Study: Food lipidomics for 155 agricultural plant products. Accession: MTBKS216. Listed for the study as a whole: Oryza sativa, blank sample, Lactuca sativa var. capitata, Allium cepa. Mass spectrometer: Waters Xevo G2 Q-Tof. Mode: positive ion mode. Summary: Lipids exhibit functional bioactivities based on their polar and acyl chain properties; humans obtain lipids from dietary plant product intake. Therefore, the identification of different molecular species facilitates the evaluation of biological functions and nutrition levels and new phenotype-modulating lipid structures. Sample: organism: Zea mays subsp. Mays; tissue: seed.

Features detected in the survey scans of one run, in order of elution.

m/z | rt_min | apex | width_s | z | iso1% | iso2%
215.1311 | 14.20 | 6.8e2 | 4 | - | - | -
195.1193 | 14.20 | 5.9e2 | 3 | - | - | -
285.1687 | 14.20 | 5.5e2 | 6 | - | - | -
229.1459 | 14.21 | 9.7e2 | 2 | - | - | -
187.0974 | 14.21 | 7.8e2 | 5 | - | - | -
153.0942 | 14.21 | 7.1e2 | 3 | - | - | -
244.1559 | 14.22 | 1.8e3 | 5 | - | - | -
274.1661 | 14.22 | 1.1e3 | 7 | - | - | -
225.1471 | 14.22 | 7.9e2 | 2 | - | - | -
223.1292 | 14.22 | 6.3e2 | 2 | - | - | -
171.1457 | 14.22 | 1.5e3 | 2 | - | - | -
209.1235 | 14.22 | 1.0e3 | 3 | - | - | -
211.0966 | 14.22 | 8.3e2 | 5 | - | - | -
109.0655 | 14.22 | 5.9e2 | 3 | - | - | -
267.1284 | 14.22 | 5.9e2 | 2 | - | - | -
195.1256 | 14.23 | 7.8e2 | 2 | - | - | -
115.0720 | 14.23 | 7.6e2 | 2 | - | - | -
271.1527 | 14.23 | 6.7e2 | 3 | - | - | -
288.1802 | 14.23 | 1.3e3 | 6 | - | - | -
269.1373 | 14.23 | 9.6e2 | 3 | - | - | -
239.1261 | 14.23 | 9.4e2 | 6 | - | - | -
262.1656 | 14.23 | 8.1e2 | 3 | - | - | -
113.0604 | 14.23 | 6.0e2 | 2 | - | - | -
193.1209 | 14.23 | 5.9e2 | 8 | - | - | -
197.1539 | 14.23 | 5.6e2 | 4 | - | - | -
225.1128 | 14.24 | 1.2e3 | 10 | - | - | -
245.1409 | 14.24 | 1.0e3 | 2 | - | - | -
185.1199 | 14.24 | 7.9e2 | 3 | - | - | -
229.1445 | 14.24 | 1.5e3 | 6 | - | - | -
251.1808 | 14.24 | 1.0e3 | 1 | - | - | -
304.1695 | 14.24 | 9.3e2 | 2 | - | - | -
251.1289 | 14.25 | 7.7e2 | 3 | 1 | 21 | -
283.1493 | 14.25 | 6.3e2 | 3 | - | - | -
167.1079 | 14.25 | 1.1e3 | 16 | - | - | -
199.0965 | 14.25 | 8.0e2 | 3 | - | - | -
188.9517 | 14.25 | 7.1e2 | 2 | - | - | -
272.1551 | 14.25 | 6.9e2 | 2 | - | - | -
213.1146 | 14.25 | 1.4e3 | 18 | - | - | -
143.0715 | 14.25 | 9.0e2 | 2 | - | - | -
119.0873 | 14.26 | 7.7e2 | 3 | - | - | -
195.1005 | 14.26 | 9.8e2 | 2 | - | - | -
245.1372 | 14.26 | 9.6e2 | 3 | - | - | -
271.1906 | 14.26 | 6.6e2 | 5 | - | - | -
187.0931 | 14.26 | 6.5e2 | 3 | - | - | -
318.1937 | 14.26 | 5.9e2 | 2 | - | - | -
283.1571 | 14.27 | 8.1e2 | 3 | - | - | -
195.1432 | 14.27 | 6.2e2 | 2 | - | - | -
139.1123 | 14.27 | 5.6e2 | 3 | - | - | -
223.1325 | 14.27 | 8.1e2 | 4 | - | - | -
105.9563 | 14.27 | 7.8e2 | 2 | - | - | -
274.1622 | 14.27 | 7.5e2 | 3 | - | - | -
137.0973 | 14.28 | 8.8e2 | 7 | - | - | -
185.1165 | 14.28 | 1.0e3 | 3 | - | - | -
239.1308 | 14.28 | 7.9e2 | 2 | - | - | -
288.1808 | 14.28 | 1.1e3 | 3 | - | - | -
171.1544 | 14.28 | 9.4e2 | 4 | - | - | -
205.0853 | 14.28 | 7.0e2 | 2 | - | - | -
211.0940 | 14.28 | 6.8e2 | 4 | - | - | -
179.1069 | 14.28 | 6.2e2 | 14 | - | - | -
197.1173 | 14.29 | 1.0e3 | 11 | - | - | -
241.1408 | 14.29 | 7.4e2 | 2 | - | - | -
139.0767 | 14.29 | 6.5e2 | 5 | - | - | -
209.1547 | 14.29 | 5.9e2 | 2 | - | - | -
141.0924 | 14.29 | 9.9e2 | 8 | - | - | -
257.1377 | 14.29 | 7.4e2 | 5 | - | - | -
229.1059 | 14.29 | 7.1e2 | 4 | - | - | -
271.1495 | 14.30 | 6.7e2 | 2 | - | - | -
151.0973 | 14.30 | 6.4e2 | 2 | - | - | -
318.1908 | 14.31 | 9.5e2 | 6 | - | - | -
243.1238 | 14.31 | 6.5e2 | 4 | - | - | -
156.1125 | 14.31 | 6.0e2 | 1 | - | - | -
109.0634 | 14.31 | 5.8e2 | 2 | - | - | -
251.1626 | 14.31 | 5.6e2 | 3 | - | - | -
253.1433 | 14.31 | 9.1e2 | 6 | - | - | -
130.1623 | 14.31 | 6.8e2 | 2 | - | - | -
194.1180 | 14.31 | 6.2e2 | 2 | - | - | -
241.1448 | 14.31 | 1.2e3 | 5 | - | - | -
245.1337 | 14.31 | 8.6e2 | 2 | - | - | -
137.0930 | 14.31 | 8.2e2 | 3 | - | - | -
255.1563 | 14.32 | 1.7e3 | 1 | - | - | -
285.1655 | 14.32 | 7.9e2 | 2 | - | - | -
121.1215 | 14.32 | 6.6e2 | 2 | - | - | -
157.0874 | 14.32 | 1.1e3 | 11 | - | - | -
253.1409 | 14.33 | 9.7e2 | 3 | - | - | -
209.1162 | 14.33 | 9.0e2 | 4 | - | - | -
149.0248 | 14.33 | 8.3e2 | 3 | - | - | -
234.1372 | 14.33 | 6.4e2 | 3 | - | - | -
309.1628 | 14.33 | 7.7e2 | 2 | - | - | -
262.1703 | 14.33 | 6.3e2 | 2 | - | - | -
183.1401 | 14.34 | 7.1e2 | 2 | - | - | -
276.1430 | 14.34 | 7.0e2 | 8 | - | - | -
269.1772 | 14.34 | 6.5e2 | 3 | - | - | -
197.1564 | 14.34 | 5.6e2 | 4 | - | - | -
239.1283 | 14.34 | 1.7e3 | 2 | - | - | -
239.1605 | 14.34 | 9.4e2 | 2 | - | - | -
232.1567 | 14.34 | 7.3e2 | 2 | - | - | -
195.1059 | 14.34 | 6.8e2 | 3 | - | - | -
241.1077 | 14.34 | 5.9e2 | 6 | - | - | -
190.9573 | 14.34 | 1.2e3 | 8 | - | - | -
271.1551 | 14.34 | 1.1e3 | 5 | - | - | -
316.1846 | 14.34 | 9.1e2 | 3 | - | - | -
195.1389 | 14.34 | 8.8e2 | 4 | - | - | -
251.1835 | 14.35 | 9.1e2 | 5 | - | - | -
201.1122 | 14.35 | 8.4e2 | 6 | - | - | -
195.1015 | 14.36 | 7.8e2 | 7 | - | - | -
272.1519 | 14.36 | 7.3e2 | 5 | - | - | -
223.1361 | 14.36 | 7.1e2 | 2 | - | - | -
211.0908 | 14.36 | 6.5e2 | 3 | - | - | -
187.0970 | 14.36 | 6.1e2 | 6 | - | - | -
277.1826 | 14.36 | 5.9e2 | 2 | - | - | -
101.0606 | 14.36 | 5.9e2 | 2 | - | - | -
215.1308 | 14.37 | 6.8e2 | 3 | - | - | -
139.0728 | 14.37 | 6.4e2 | 3 | - | - | -
269.1384 | 14.37 | 9.7e2 | 3 | - | - | -
185.1207 | 14.37 | 9.7e2 | 6 | - | - | -
165.0932 | 14.38 | 9.0e2 | 4 | - | - | -
193.1392 | 14.38 | 6.2e2 | 3 | - | - | -
157.0889 | 14.39 | 1.1e3 | 3 | - | - | -
262.1661 | 14.39 | 9.2e2 | 2 | - | - | -
283.1538 | 14.39 | 6.2e2 | 3 | - | - | -
285.1701 | 14.39 | 6.2e2 | 3 | - | - | -
113.0635 | 14.39 | 6.1e2 | 2 | - | - | -
244.1583 | 14.39 | 9.8e2 | 2 | - | - | -
133.0986 | 14.39 | 8.0e2 | 2 | - | - | -
190.9604 | 14.39 | 1.3e3 | 3 | - | - | -
171.1043 | 14.39 | 8.2e2 | 5 | - | - | -
153.0933 | 14.39 | 7.3e2 | 5 | - | - | -
121.1017 | 14.39 | 6.9e2 | 2 | - | - | -
167.1055 | 14.40 | 1.0e3 | 6 | - | - | -
129.1035 | 14.40 | 8.8e2 | 7 | - | - | -
304.1787 | 14.40 | 6.2e2 | 3 | - | - | -
281.1399 | 14.40 | 5.8e2 | 3 | - | - | -
185.0846 | 14.40 | 7.2e2 | 3 | - | - | -
316.1769 | 14.40 | 6.0e2 | 4 | - | - | -
391.2804 | 14.40 | 5.9e2 | 3 | - | - | -
260.1521 | 14.41 | 1.2e3 | 2 | - | - | -
246.1712 | 14.41 | 1.1e3 | 14 | - | - | -
228.1943 | 14.41 | 8.8e2 | 3 | - | - | -
113.0600 | 14.41 | 5.7e2 | 6 | - | - | -
228.1306 | 14.41 | 7.6e2 | 1 | - | - | -
141.0914 | 14.41 | 7.3e2 | 2 | - | - | -
257.1386 | 14.42 | 6.1e2 | 4 | - | - | -
209.1182 | 14.42 | 1.0e3 | 6 | - | - | -
253.1851 | 14.42 | 9.6e2 | 2 | - | - | -
185.1236 | 14.42 | 9.3e2 | 1 | - | - | -
213.1415 | 14.42 | 7.9e2 | 2 | - | - | -
182.1911 | 14.42 | 5.9e2 | 4 | - | - | -
274.1664 | 14.42 | 1.0e3 | 10 | - | - | -
185.0803 | 14.42 | 5.8e2 | 3 | - | - | -
309.1680 | 14.43 | 9.8e2 | 1 | - | - | -
243.1212 | 14.43 | 5.9e2 | 2 | - | - | -
263.1705 | 14.43 | 5.6e2 | 3 | - | - | -
123.1159 | 14.43 | 5.5e2 | 1 | - | - | -
201.1135 | 14.44 | 9.5e2 | 1 | - | - | -
251.1856 | 14.44 | 7.6e2 | 2 | - | - | -
253.1328 | 14.44 | 7.6e2 | 2 | - | - | -
255.1565 | 14.45 | 8.4e2 | 2 | - | - | -
256.1518 | 14.45 | 6.9e2 | 1 | - | - | -
272.1455 | 14.45 | 5.7e2 | 3 | - | - | -
141.0937 | 14.45 | 7.5e2 | 3 | - | - | -
318.1966 | 14.45 | 8.2e2 | 1 | - | - | -
101.0627 | 14.45 | 7.3e2 | 3 | - | - | -
215.1266 | 14.45 | 5.7e2 | 7 | - | - | -
283.1580 | 14.46 | 7.6e2 | 2 | - | - | -
251.1907 | 14.46 | 1.1e3 | 2 | - | - | -
255.1168 | 14.47 | 8.4e2 | 1 | - | - | -
229.1068 | 14.47 | 5.9e2 | 3 | - | - | -
267.1624 | 14.47 | 8.7e2 | 2 | - | - | -
257.1426 | 14.47 | 5.8e2 | 2 | - | - | -
269.2482 | 14.48 | 6.9e2 | 5 | - | - | -
289.1817 | 14.48 | 5.8e2 | 1 | - | - | -
